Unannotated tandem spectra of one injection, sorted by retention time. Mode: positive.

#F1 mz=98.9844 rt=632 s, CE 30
55.055: 1%
58.066: 1%
59.005: 1%
70.066: 1%
71.050: 1%
71.894: 1%
80.975: 1%
83.086: 1%
98.985: 100%

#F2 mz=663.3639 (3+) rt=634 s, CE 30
169.098: 58%
214.118: 100%
298.140: 46%
796.393: 61%
895.455: 39%
896.474: 29%
1008.533: 42%
1164.639: 70%
1165.653: 37%
1263.689: 25%

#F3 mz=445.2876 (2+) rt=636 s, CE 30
69.887: 13%
80.055: 13%
87.045: 8%
88.076: 5%
89.060: 100%
90.064: 5%
102.068: 19%
124.081: 7%
133.086: 65%
177.113: 16%

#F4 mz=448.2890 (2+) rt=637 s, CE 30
70.066: 100%
86.097: 46%
132.102: 20%
169.133: 20%
197.128: 14%
455.270: 17%
540.359: 28%
568.363: 80%
569.354: 27%
736.488: 20%

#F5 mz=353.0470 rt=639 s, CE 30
57.071: 1%
88.077: 1%
127.859: 1%
250.929: 1%
353.049: 100%

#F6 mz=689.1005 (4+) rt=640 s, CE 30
627.809: 70%
636.309: 90%
636.814: 61%
665.342: 100%
666.346: 57%
680.689: 48%
726.367: 74%
726.704: 77%
727.034: 66%
1211.588: 52%

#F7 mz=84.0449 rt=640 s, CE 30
55.055: 24%
56.050: 20%
71.955: 1%
84.045: 100%

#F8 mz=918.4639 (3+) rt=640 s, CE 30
627.808: 46%
628.292: 32%
636.308: 70%
636.810: 45%
641.792: 32%
665.339: 84%
908.477: 44%
1183.640: 35%
1341.684: 100%
1342.705: 67%

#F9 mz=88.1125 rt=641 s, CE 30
56.050: 5%
70.066: 100%
72.999: 10%

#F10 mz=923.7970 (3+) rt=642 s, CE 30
287.151: 44%
627.805: 81%
636.313: 100%
636.813: 61%
665.334: 89%
666.350: 49%
908.456: 47%
1293.688: 87%
1294.712: 62%
1357.673: 46%

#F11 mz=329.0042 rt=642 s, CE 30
75.027: 3%
98.985: 100%
174.993: 10%
176.988: 4%

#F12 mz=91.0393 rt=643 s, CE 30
58.035: 18%
59.031: 81%
70.066: 8%
72.082: 100%
73.046: 51%
77.041: 41%
84.886: 5%

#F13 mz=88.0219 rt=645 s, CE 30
56.050: 4%
69.071: 6%
70.066: 100%
72.999: 9%

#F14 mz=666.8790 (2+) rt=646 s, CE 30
129.103: 44%
185.129: 20%
204.135: 39%
242.148: 100%
285.191: 21%
313.189: 61%
315.132: 28%
478.197: 27%
591.282: 22%
794.409: 29%

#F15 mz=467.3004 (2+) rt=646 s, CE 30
70.058: 17%
73.030: 5%
80.055: 7%
87.045: 14%
89.060: 100%
102.068: 13%
124.081: 14%
133.087: 67%
155.099: 9%
177.113: 22%

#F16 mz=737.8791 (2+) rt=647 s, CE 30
143.119: 17%
201.123: 84%
229.118: 100%
300.157: 63%
775.449: 100%
776.455: 38%
961.506: 52%
962.522: 21%
1076.540: 45%
1077.547: 23%

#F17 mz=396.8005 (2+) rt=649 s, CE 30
114.091: 100%
209.166: 13%
226.193: 11%
228.161: 12%
322.247: 15%
435.332: 10%
436.324: 10%
548.417: 10%
549.405: 11%
566.431: 18%

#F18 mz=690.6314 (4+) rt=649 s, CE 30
283.179: 48%
298.140: 53%
780.919: 56%
781.430: 41%
796.396: 100%
797.407: 42%
895.451: 71%
1008.562: 59%
1164.637: 88%
1165.662: 50%

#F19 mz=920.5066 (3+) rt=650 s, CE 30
283.177: 47%
796.397: 82%
895.454: 51%
958.531: 39%
1008.536: 56%
1164.635: 85%
1165.660: 50%
1560.818: 100%
1561.869: 82%
1562.865: 37%

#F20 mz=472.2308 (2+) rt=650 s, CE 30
70.066: 16%
76.022: 32%
86.097: 100%
90.056: 24%
114.055: 21%
183.150: 9%
211.146: 9%
326.168: 28%
454.232: 22%
525.268: 13%

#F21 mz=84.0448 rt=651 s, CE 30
55.055: 23%
56.050: 19%
71.954: 1%
72.954: 1%
84.045: 100%

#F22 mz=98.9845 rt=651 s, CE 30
58.066: 1%
69.034: 1%
70.066: 1%
71.050: 1%
71.893: 1%
80.974: 1%
83.086: 2%
98.985: 100%

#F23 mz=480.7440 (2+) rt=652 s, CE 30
70.066: 14%
71.716: 12%
76.022: 24%
86.097: 100%
90.056: 18%
114.055: 20%
326.169: 20%
454.232: 21%
525.266: 19%
628.288: 11%

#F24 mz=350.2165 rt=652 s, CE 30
58.066: 83%
97.065: 81%
105.118: 74%
130.932: 74%
193.030: 87%
245.733: 77%
291.733: 81%
295.917: 100%

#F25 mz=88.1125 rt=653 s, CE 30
56.050: 4%
60.082: 3%
69.071: 4%
70.066: 100%
72.045: 4%
72.999: 11%

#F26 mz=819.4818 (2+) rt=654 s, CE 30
129.103: 26%
183.150: 100%
200.139: 20%
211.143: 85%
219.135: 34%
298.175: 44%
429.270: 67%
911.529: 20%
1209.714: 33%
1210.709: 20%

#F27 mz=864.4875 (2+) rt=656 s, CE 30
266.151: 76%
284.161: 48%
488.269: 48%
1002.576: 80%
1030.580: 100%
1031.587: 48%
1212.705: 88%
1213.710: 54%
1240.704: 99%
1241.695: 67%

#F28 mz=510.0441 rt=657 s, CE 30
222.981: 28%
240.991: 49%
254.970: 20%
260.023: 21%
271.014: 15%
284.062: 20%
285.067: 19%
289.029: 100%
300.959: 20%
307.036: 25%

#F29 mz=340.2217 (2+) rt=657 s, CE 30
59.050: 21%
69.920: 13%
89.061: 10%
97.065: 13%
98.097: 12%
113.060: 10%
116.071: 16%
158.117: 100%
176.129: 9%
416.260: 12%

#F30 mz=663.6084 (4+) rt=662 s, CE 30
201.123: 78%
225.122: 80%
243.134: 60%
247.127: 100%
687.715: 51%
693.705: 70%
912.460: 50%
1153.641: 43%
1154.119: 53%
1154.603: 43%

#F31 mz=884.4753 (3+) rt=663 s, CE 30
201.123: 39%
225.122: 58%
243.134: 40%
247.131: 46%
1075.590: 39%
1139.605: 41%
1140.113: 58%
1153.632: 83%
1154.114: 100%
1154.634: 69%

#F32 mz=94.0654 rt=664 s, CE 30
53.039: 5%
57.007: 2%
61.029: 4%
67.055: 5%
94.066: 100%

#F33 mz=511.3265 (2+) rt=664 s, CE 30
80.055: 8%
87.044: 13%
89.060: 100%
102.068: 10%
124.081: 9%
133.086: 91%
155.099: 8%
177.114: 28%
957.998: 7%
1017.436: 7%

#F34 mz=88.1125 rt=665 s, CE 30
56.050: 5%
70.066: 100%
72.999: 10%

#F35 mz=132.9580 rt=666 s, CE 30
56.943: 7%
74.953: 4%
86.097: 4%
88.022: 12%
88.969: 4%
93.071: 10%
104.964: 10%
105.071: 100%
118.942: 6%

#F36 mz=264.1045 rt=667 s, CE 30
57.071: 48%
101.060: 53%
107.087: 43%
123.080: 50%
128.053: 52%
169.085: 55%
177.127: 100%
219.172: 52%
229.145: 77%
232.282: 43%

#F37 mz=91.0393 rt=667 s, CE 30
58.035: 9%
59.031: 85%
70.066: 5%
72.082: 100%
73.046: 51%
77.041: 43%
85.934: 5%

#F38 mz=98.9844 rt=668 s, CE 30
55.055: 1%
58.030: 1%
70.066: 1%
71.050: 1%
71.898: 1%
81.071: 1%
83.086: 1%
98.985: 100%

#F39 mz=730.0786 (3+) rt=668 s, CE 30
169.133: 40%
185.164: 94%
211.143: 24%
213.159: 100%
430.208: 33%
529.285: 26%
833.937: 28%
1025.518: 24%
1138.621: 26%
1139.605: 24%

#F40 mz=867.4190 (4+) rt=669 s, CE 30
242.148: 45%
244.094: 100%
245.076: 58%
262.105: 54%
855.758: 53%
856.090: 35%
856.423: 35%
1226.605: 33%
1283.649: 61%
1284.129: 55%

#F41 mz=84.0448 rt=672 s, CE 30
55.055: 19%
56.050: 19%
56.966: 1%
84.045: 100%

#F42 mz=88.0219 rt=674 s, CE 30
56.050: 3%
69.071: 7%
70.066: 100%
72.999: 8%

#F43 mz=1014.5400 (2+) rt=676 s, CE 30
185.165: 30%
217.082: 45%
270.107: 31%
389.185: 43%
1123.647: 100%
1124.647: 48%
1151.666: 68%
1152.672: 47%
1387.729: 44%
1388.740: 34%

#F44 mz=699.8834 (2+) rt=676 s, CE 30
129.102: 11%
132.102: 14%
159.093: 9%
169.133: 100%
173.129: 8%
197.128: 29%
219.135: 19%
312.156: 53%
425.241: 8%
1202.599: 9%

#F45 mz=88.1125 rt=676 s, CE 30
56.050: 4%
70.066: 100%
72.045: 3%
72.999: 9%

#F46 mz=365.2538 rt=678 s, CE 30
58.066: 9%
88.076: 4%
320.196: 100%
321.203: 11%

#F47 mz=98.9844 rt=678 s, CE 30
55.055: 1%
58.029: 1%
70.066: 1%
71.050: 1%
81.070: 1%
83.086: 1%
84.952: 1%
98.985: 100%

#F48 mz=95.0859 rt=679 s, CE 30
55.055: 14%
67.055: 63%
89.988: 9%
95.086: 100%

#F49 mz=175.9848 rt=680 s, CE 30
84.960: 11%
88.022: 100%
114.957: 23%
115.965: 14%
116.972: 10%
117.980: 21%
130.033: 88%
131.037: 5%
132.967: 9%
161.969: 6%

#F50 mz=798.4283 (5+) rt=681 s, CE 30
788.173: 87%
807.929: 62%
812.940: 100%
923.149: 71%
988.489: 63%
1050.897: 77%
1083.563: 90%
1121.934: 61%
1122.291: 83%
1161.592: 80%

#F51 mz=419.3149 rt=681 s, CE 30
57.071: 44%
71.086: 100%
85.102: 55%
149.023: 85%
150.027: 4%
167.033: 3%

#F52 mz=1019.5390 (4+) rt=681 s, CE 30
416.213: 100%
955.493: 52%
1050.573: 48%
1083.258: 47%
1083.599: 45%
1083.899: 42%
1116.619: 47%
1154.313: 52%
1260.329: 42%
1261.008: 48%

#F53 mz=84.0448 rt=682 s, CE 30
55.055: 22%
56.050: 23%
71.952: 1%
84.045: 100%

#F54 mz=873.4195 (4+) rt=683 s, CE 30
245.076: 41%
263.085: 100%
1000.836: 25%
1001.166: 34%
1038.503: 29%
1043.860: 47%
1044.174: 58%
1044.515: 62%
1044.849: 28%
1134.079: 30%

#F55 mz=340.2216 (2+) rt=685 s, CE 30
59.050: 7%
98.097: 12%
99.081: 6%
113.060: 12%
116.071: 17%
125.097: 9%
142.122: 7%
158.117: 100%
159.121: 9%
176.129: 10%

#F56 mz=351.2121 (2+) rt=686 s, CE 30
72.082: 12%
98.097: 24%
113.060: 15%
116.071: 37%
158.117: 66%
334.215: 100%
335.214: 11%
351.213: 13%
544.312: 81%
545.313: 20%

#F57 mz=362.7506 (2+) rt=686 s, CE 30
70.549: 29%
97.065: 20%
98.097: 21%
99.044: 19%
101.060: 19%
113.060: 20%
116.108: 22%
136.062: 19%
158.117: 100%
202.125: 21%

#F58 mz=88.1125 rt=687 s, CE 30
56.050: 3%
69.071: 4%
70.066: 100%
72.999: 9%

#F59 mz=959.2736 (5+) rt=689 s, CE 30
408.111: 39%
431.141: 48%
465.129: 100%
485.233: 40%
1174.617: 52%
1174.961: 39%
1258.337: 43%
1258.676: 62%
1259.015: 56%
1259.311: 67%

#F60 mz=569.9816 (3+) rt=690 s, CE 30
175.119: 57%
186.088: 36%
437.216: 23%
550.297: 34%
647.352: 100%
648.350: 42%
692.427: 22%
705.410: 48%
797.960: 22%
798.452: 30%

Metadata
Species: Homo sapiens
Mass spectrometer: Agilent 6545 QTOF
Preparation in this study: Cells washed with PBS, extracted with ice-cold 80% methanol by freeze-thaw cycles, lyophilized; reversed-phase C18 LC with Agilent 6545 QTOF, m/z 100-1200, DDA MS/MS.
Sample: material: breast cancer cells; extract: 80% methanol; strain: MDA-MB-231; genotype: KDM2B knockdown (shKDM2B); chromatography: Reversed phase; Agilent InfityLab Poroshell 120 SB-C18 (100 x 2.1mm, 2.7um)
Project: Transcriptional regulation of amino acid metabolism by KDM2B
